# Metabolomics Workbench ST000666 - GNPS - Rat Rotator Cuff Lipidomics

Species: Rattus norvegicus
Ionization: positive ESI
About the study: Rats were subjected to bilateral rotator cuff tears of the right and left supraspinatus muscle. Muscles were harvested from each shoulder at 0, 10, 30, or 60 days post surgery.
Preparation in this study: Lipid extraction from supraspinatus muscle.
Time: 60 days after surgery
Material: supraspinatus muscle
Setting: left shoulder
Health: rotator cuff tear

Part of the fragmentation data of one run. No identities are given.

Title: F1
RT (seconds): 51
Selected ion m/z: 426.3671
414.3214/1000
59.0624/114
426.3671/114
297.1982/34
219.1764/30
297.2414/15
414.1043/12
414.2364/12
145.0448/10
$$$$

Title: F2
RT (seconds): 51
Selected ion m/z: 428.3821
414.3205/1000
426.3672/322
59.0627/285
428.3858/240
426.2996/144
136.0599/140
405.0121/106
272.9674/94
426.2569/59
426.3301/44
426.2714/39
386.9881/37
290.9764/31
411.3076/29
136.9357/28
425.9467/17
411.1830/16
217.1346/16
373.2652/16
340.1320/15
312.1537/14
226.0107/12
368.9839/10
361.9886/10
356.2069/10
355.2438/10
$$$$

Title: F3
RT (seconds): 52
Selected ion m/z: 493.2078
414.3260/1000
451.1622/994
493.2100/698
395.1001/587
428.3818/408
377.0896/325
331.1319/301
387.1927/279
272.9714/273
426.3640/271
428.0387/250
405.0139/217
428.2010/210
428.3215/182
433.1543/178
175.0147/177
426.3046/175
275.0670/133
433.1379/132
428.3008/123
476.2871/111
435.2680/110
426.2626/109
428.0833/105
387.0026/100
258.9836/92
257.0554/92
165.0283/84
217.0168/81
290.9832/69
321.0296/68
195.0348/59
432.9608/53
428.2415/53
405.0484/51
392.9973/50
$$$$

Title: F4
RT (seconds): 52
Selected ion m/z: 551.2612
551.2648/1000
451.1635/167
493.2078/154
59.0624/125
395.1010/102
331.1293/89
414.3176/83
428.3918/63
377.0899/41
405.0098/25
490.9725/24
387.1871/24
433.1561/22
428.0236/21
493.2971/20
409.0520/18
339.0426/18
426.3713/18
313.1197/17
426.3269/15
433.0118/15
275.0581/14
493.4154/13
451.1047/12
433.0430/12
290.9760/11
493.3287/11
428.2139/11
387.2170/11
377.1031/11
437.1476/10
428.2823/10
428.1767/10
175.0222/10
491.1956/9
170.0885/9
$$$$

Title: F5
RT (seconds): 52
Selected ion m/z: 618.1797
618.1805/1000
551.2626/138
559.1682/136
558.1649/20
500.1515/15
451.1630/12
499.1494/10
557.1657/8
493.2121/7
616.2320/6
498.1522/6
$$$$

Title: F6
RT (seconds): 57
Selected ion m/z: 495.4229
495.4261/1000
437.3742/302
59.0632/120
393.0050/33
402.3382/24
420.3469/16
385.3088/14
384.3249/12
411.0167/10
493.8672/9
374.9946/7
435.0191/7
419.3610/6
453.1762/6
$$$$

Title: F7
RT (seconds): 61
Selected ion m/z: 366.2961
195.0356/1000
237.0820/306
366.3011/85
348.2848/46
349.2724/39
237.1665/39
137.0475/35
151.1098/30
152.9883/17
237.1212/12
223.1030/12
195.9706/11
331.2445/11
$$$$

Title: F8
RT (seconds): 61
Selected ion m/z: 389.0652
372.3119/1000
195.0354/829
371.0543/136
116.9671/80
313.2375/69
389.0670/43
372.2440/43
152.9880/17
348.2846/13
349.2761/13
134.9775/12
237.0817/12
269.2670/11
211.2038/11
366.1318/10
$$$$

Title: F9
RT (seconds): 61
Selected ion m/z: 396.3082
195.0352/1000
372.3115/883
396.3096/473
371.0594/155
149.0223/68
313.2358/57
85.0301/50
372.2450/50
389.0625/48
389.2611/43
389.3045/37
371.1447/28
366.1473/28
366.2992/28
311.0035/26
379.2898/19
389.2078/16
237.0789/15
329.0033/15
316.1315/12
59.0624/11
234.8993/11
294.9982/11
71.0891/10
$$$$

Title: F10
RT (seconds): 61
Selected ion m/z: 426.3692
372.3108/1000
396.3101/992
195.0357/655
426.3676/395
59.0634/340
371.0491/106
396.2497/80
379.3127/79
149.0237/73
372.2488/52
313.2327/48
366.1303/43
337.2404/41
409.2639/36
389.0617/35
371.0677/33
329.0109/33
389.3171/27
211.2094/26
312.9308/24
313.0555/24
101.0724/23
252.9006/21
252.9163/21
232.2516/20
389.1647/18
313.2428/12
60.0651/10
$$$$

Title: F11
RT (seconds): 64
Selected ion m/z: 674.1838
616.1747/1000
614.1710/332
542.3228/101
557.1630/67
559.1397/33
184.0730/20
555.1605/11
498.1494/10
$$$$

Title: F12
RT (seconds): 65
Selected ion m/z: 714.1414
616.1758/1000
672.1366/420
714.1472/374
614.1755/227
674.2255/226
654.1238/116
557.1617/67
610.1423/44
559.1454/30
542.3199/17
555.1644/16
676.2433/15
$$$$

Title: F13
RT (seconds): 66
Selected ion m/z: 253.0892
195.0358/1000
59.0636/398
116.9683/321
253.0880/74
134.9787/23
152.9885/22
88.9371/17
$$$$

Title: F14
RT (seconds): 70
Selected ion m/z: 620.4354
398.3272/1000
610.3705/952
184.0739/275
620.4355/212
610.2642/26
608.4509/23
339.2518/23
610.3005/17
603.4136/17
233.1883/12
603.3936/11
567.3290/11
496.3286/10
277.2177/10
469.3435/10
$$$$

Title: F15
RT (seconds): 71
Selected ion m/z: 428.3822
421.2498/1000
149.0232/294
59.0639/148
428.3884/105
269.1660/95
176.1066/86
361.1878/78
272.1258/78
421.3613/69
279.0978/62
405.0044/54
379.2025/47
136.0625/43
279.1558/42
205.0823/38
420.9771/27
201.0443/23
195.0309/22
421.1671/22
254.9561/21
393.2770/21
253.1370/21
237.0777/21
363.1618/20
268.1483/17
309.9285/14
279.2306/13
272.9735/13
136.9209/12
230.0876/12
223.1019/12
219.0499/12
214.0804/12
209.0742/12
203.0483/11
421.3918/11
$$$$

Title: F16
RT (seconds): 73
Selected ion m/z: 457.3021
195.0355/1000
457.3033/184
371.0543/178
59.0631/144
389.0647/41
399.2502/39
329.0073/19
396.9507/16
396.9888/12
$$$$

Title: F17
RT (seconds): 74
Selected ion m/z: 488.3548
457.3069/1000
195.0351/989
488.3588/753
471.3311/444
371.0595/210
359.2060/191
399.2582/153
457.3535/101
457.2744/94
233.1925/87
456.9958/83
389.0539/82
277.2148/65
374.9345/65
408.9844/59
387.8442/58
457.2480/45
457.3777/45
312.9408/44
415.3036/43
209.1130/40
165.0922/39
314.9854/37
457.2178/36
397.2231/33
396.9982/33
147.0774/32
359.2373/32
329.0044/30
199.0692/29
308.9176/29
133.0837/26
415.1852/26
393.0038/25
389.0730/25
381.9593/24
$$$$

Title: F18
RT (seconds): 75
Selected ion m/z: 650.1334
544.3387/1000
184.0732/520
650.1375/227
526.3270/44
555.1497/20
591.1181/17
614.1603/11
526.3605/10
$$$$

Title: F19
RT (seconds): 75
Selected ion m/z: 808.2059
544.3382/1000
614.1807/823
808.2090/801
650.1343/719
184.0728/90
555.1512/81
650.3365/71
650.2426/61
526.3257/56
616.1674/34
591.1238/32
650.4014/29
555.1718/20
710.1863/19
805.6406/18
748.3106/17
615.1700/17
649.1876/15
385.2689/13
650.1904/12
$$$$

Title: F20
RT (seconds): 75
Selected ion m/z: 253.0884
195.0358/1000
59.0632/479
116.9681/411
253.0890/51
134.9781/26
152.9885/21
88.9369/17
$$$$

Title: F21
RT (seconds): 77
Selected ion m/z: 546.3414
448.3412/1000
472.3435/901
546.3433/630
542.3211/626
184.0730/277
483.2471/256
337.2743/141
185.0768/117
186.0772/88
487.2377/59
542.4268/46
442.3518/43
542.2800/42
146.9833/38
424.3410/38
359.2511/35
448.2962/33
442.3727/32
528.3338/28
540.6061/22
444.3476/20
343.1898/19
542.2084/14
446.9358/13
347.1037/12
$$$$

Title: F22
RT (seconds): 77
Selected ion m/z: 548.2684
448.3405/1000
472.3436/952
546.3471/711
542.3198/631
548.2701/510
184.0743/395
505.2306/338
483.2525/186
185.0774/146
186.0784/139
487.2223/130
337.2784/105
407.2523/70
529.3768/68
164.0053/67
546.3073/59
442.3629/58
503.1661/58
442.3400/46
359.2497/45
546.3851/34
542.3890/26
529.4124/25
528.3396/25
385.2827/22
343.1846/20
343.1964/20
269.2267/18
543.6168/17
483.2062/16
$$$$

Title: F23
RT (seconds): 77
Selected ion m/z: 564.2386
448.3423/1000
548.2754/950
503.1867/896
546.3466/857
542.3190/737
472.3382/665
564.2427/578
505.2279/462
407.2542/232
483.2452/174
449.2460/157
385.2797/156
367.1979/122
442.3552/119
487.2204/109
365.1692/108
337.2710/104
343.1977/98
184.0739/94
185.0713/84
424.3553/80
472.3854/77
362.2437/67
529.3742/65
186.0840/58
386.2462/56
351.2274/53
542.2742/49
537.8519/49
521.1910/48
487.9729/47
368.2730/41
327.0634/38
548.4192/33
546.3928/33
470.8614/31
$$$$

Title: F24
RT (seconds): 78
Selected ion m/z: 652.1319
652.1375/1000
503.1865/994
564.2462/759
590.3202/743
546.3439/601
548.2749/529
472.3411/500
531.2524/404
448.3439/346
542.3197/268
592.2379/251
483.2470/203
503.2078/203
367.1971/164
590.3899/128
407.2629/116
593.1291/95
505.2351/92
548.3275/82
443.1566/82
590.4147/66
505.2602/57
592.0020/57
414.3110/48
590.4297/47
385.2745/46
557.1597/44
614.1541/41
184.0702/40
471.1171/38
407.2505/35
395.0912/35
367.2207/34
341.2419/32
146.9857/28
564.4234/28
$$$$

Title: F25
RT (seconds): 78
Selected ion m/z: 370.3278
325.2271/1000
227.1292/295
352.3217/221
335.2971/205
370.3324/162
176.1046/156
356.2771/96
356.2968/91
295.0384/83
319.2993/66
356.3240/66
176.1156/55
337.2332/47
67.0560/40
97.1024/35
214.1786/34
109.1032/31
252.9692/31
123.1156/30
356.2092/29
314.9590/28
256.9688/25
242.2176/24
356.0669/22
355.3271/22
192.1860/22
189.1611/21
334.3042/21
332.9953/21
296.9604/20
165.0926/20
150.1310/19
147.1165/19
243.1950/18
59.0626/18
55.0537/17
$$$$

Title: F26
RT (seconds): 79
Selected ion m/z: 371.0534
325.2275/1000
195.0345/934
371.0529/775
335.2961/294
353.3261/282
352.3213/198
329.0131/188
227.1291/184
116.9680/154
279.0929/122
59.0634/99
352.3392/99
356.3272/97
336.2933/96
235.0098/81
176.1045/80
295.0352/78
274.9702/73
356.2789/72
214.1800/71
339.2563/70
334.3081/64
329.1889/64
228.1922/53
325.2481/53
165.0881/53
317.2861/52
179.1423/47
184.8535/46
353.0413/42
293.0030/40
93.0719/39
252.9490/37
328.9994/37
159.0158/37
268.9450/34
$$$$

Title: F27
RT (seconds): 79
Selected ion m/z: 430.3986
395.3122/1000
59.0633/753
371.0543/487
430.3983/382
337.3105/344
195.0356/262
325.2280/247
395.3356/188
356.3104/148
370.3789/134
268.9824/129
371.2820/126
219.0562/77
201.0553/74
413.3291/71
406.9587/70
250.9948/69
355.3232/66
352.3250/65
270.0090/64
339.2498/64
355.3417/57
395.2786/52
188.0839/48
320.2967/47
319.3017/47
312.0232/46
295.0352/45
196.0428/37
191.1753/36
184.0769/35
373.3070/34
370.3368/34
355.2754/33
353.0535/33
373.3253/25
$$$$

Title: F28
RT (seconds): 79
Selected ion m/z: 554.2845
413.2688/1000
554.2858/641
478.3221/411
361.2744/257
502.2916/150
337.2733/32
354.2763/19
434.2588/15
411.9697/15
269.2259/14
131.0861/11
145.1008/11
$$$$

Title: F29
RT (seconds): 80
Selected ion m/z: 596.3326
596.3339/1000
184.0727/736
413.2687/547
371.0545/388
554.2854/379
478.3200/134
195.0365/111
502.2920/84
329.0086/80
361.2731/58
310.9963/33
565.3227/32
268.9479/30
504.1968/28
565.0819/15
354.2841/13
361.2894/13
594.4586/13
286.1096/13
565.2496/13
478.2884/12
413.2201/11
295.0021/11
565.1097/11
554.3672/10
337.2744/10
565.2327/10
552.5464/9
$$$$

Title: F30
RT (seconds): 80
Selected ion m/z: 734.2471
616.1763/1000
596.3345/675
184.0728/300
674.2309/214
413.2683/187
554.2894/174
371.0538/125
734.2534/71
478.3198/41
502.2943/30
329.0091/18
557.1430/17
195.0362/17
361.2753/16
615.1707/15
565.2424/12
638.1690/12
504.1913/12
$$$$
